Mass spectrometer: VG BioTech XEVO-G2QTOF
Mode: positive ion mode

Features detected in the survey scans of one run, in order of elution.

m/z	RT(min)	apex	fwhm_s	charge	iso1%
317.062	4.22	6.5e2	5	-	-
289.066	4.22	4.0e2	1	-	-
186.959	4.23	3.2e2	2	-	-
177.055	4.23	3.0e2	2	-	-
184.986	4.23	3.1e2	1	-	-
158.002	4.24	2.9e2	2	-	-
625.185	4.24	3.5e2	1	-	-
109.100	4.25	3.5e2	1	-	-
597.168	4.25	4.5e2	1	-	-
325.108	4.25	3.0e2	2	-	-
202.949	4.25	2.8e2	1	-	-
186.955	4.25	4.7e2	1	-	-
625.174	4.25	3.6e2	1	-	-
355.118	4.27	3.6e2	1	-	-
109.103	4.28	3.2e2	2	-	-
224.163	4.28	3.4e2	2	-	-
592.297	4.28	3.0e2	1	-	-
596.167	4.28	4.7e2	1	-	-
197.117	4.28	5.1e2	3	-	-
255.156	4.29	4.7e2	1	-	-
130.966	4.30	5.9e2	3	-	-
169.977	4.30	4.9e2	1	-	-
596.176	4.30	3.3e2	1	-	-
199.987	4.30	3.1e2	1	-	-
592.290	4.31	3.4e2	2	-	-
371.206	4.31	5.9e2	3	-	-
169.978	4.32	4.8e2	4	-	-
184.984	4.32	3.2e2	3	-	-
141.090	4.32	6.2e2	1	-	-
186.956	4.33	3.8e2	5	-	-
595.181	4.33	2.9e2	2	-	-
182.985	4.33	3.1e2	3	-	-
154.989	4.33	3.0e2	1	-	-
171.993	4.34	3.0e2	3	-	-
112.017	4.34	3.6e2	4	-	-
169.971	4.34	3.2e2	1	-	-
254.161	4.34	3.1e2	1	-	-
405.125	4.36	5.4e2	1	-	-
449.099	4.36	3.0e2	1	-	-
110.020	4.36	5.2e2	15	-	-
585.242	4.36	4.1e2	4	-	-
236.144	4.36	3.3e2	2	-	-
288.062	4.36	3.2e2	1	-	-
192.146	4.36	4.3e2	2	-	-
128.952	4.36	3.2e2	1	-	-
169.086	4.37	7.4e2	3	-	-
449.118	4.37	3.0e2	1	-	-
409.158	4.37	5.4e2	1	-	-
371.207	4.37	4.1e2	3	-	-
409.165	4.37	5.0e2	3	-	-
469.257	4.37	2.9e2	2	-	-
405.131	4.37	5.0e2	2	-	-
137.096	4.37	5.1e2	2	-	-
288.056	4.38	4.0e2	0	-	-
585.230	4.38	4.5e2	1	-	-
130.970	4.38	3.4e2	1	-	-
192.143	4.39	3.0e2	0	-	-
435.155	4.41	4.4e2	2	-	-
435.164	4.42	4.6e2	1	2	44
169.088	4.43	3.8e2	1	-	-
287.057	4.43	3.9e2	1	-	-
251.127	4.44	4.8e2	3	-	-
182.984	4.45	2.9e2	2	-	-
154.988	4.46	2.8e2	1	-	-
169.975	4.46	4.3e2	1	-	-
130.963	4.46	4.9e2	0	-	-
128.950	4.47	4.8e2	9	-	-
184.986	4.47	2.9e2	1	-	-
171.992	4.48	3.2e2	2	-	-
169.975	4.48	3.5e2	1	-	-
182.985	4.48	2.9e2	1	-	-
409.164	4.49	3.1e2	1	-	-
592.297	4.49	2.9e2	1	-	-
137.095	4.50	4.1e2	2	-	-
112.018	4.50	4.4e2	3	-	-
186.955	4.50	4.1e2	1	-	-
594.312	4.51	4.7e2	1	1	39
251.127	4.52	6.1e2	3	-	-
233.119	4.52	4.5e2	1	-	-
154.990	4.52	3.6e2	0	-	-
233.115	4.53	4.2e2	1	-	-
186.955	4.53	3.5e2	1	-	-
109.100	4.53	3.2e2	1	-	-
135.121	4.53	3.1e2	1	-	-
215.105	4.54	3.2e2	1	-	-
739.346	4.54	3.8e2	3	-	-
186.957	4.54	3.4e2	1	-	-
119.086	4.54	6.3e2	2	-	-
194.162	4.54	4.1e2	3	-	-
374.217	4.54	3.2e2	1	-	-
169.980	4.54	4.0e2	1	-	-
405.124	4.54	3.3e2	1	-	-
175.144	4.55	4.9e2	1	-	-
233.115	4.55	3.2e2	2	-	-
186.952	4.56	3.8e2	1	-	-
159.065	4.58	7.0e2	4	-	-
624.285	4.58	5.9e2	1	-	-
592.296	4.58	4.7e2	2	-	-
186.957	4.58	3.0e2	1	-	-
191.143	4.58	4.0e2	2	-	-
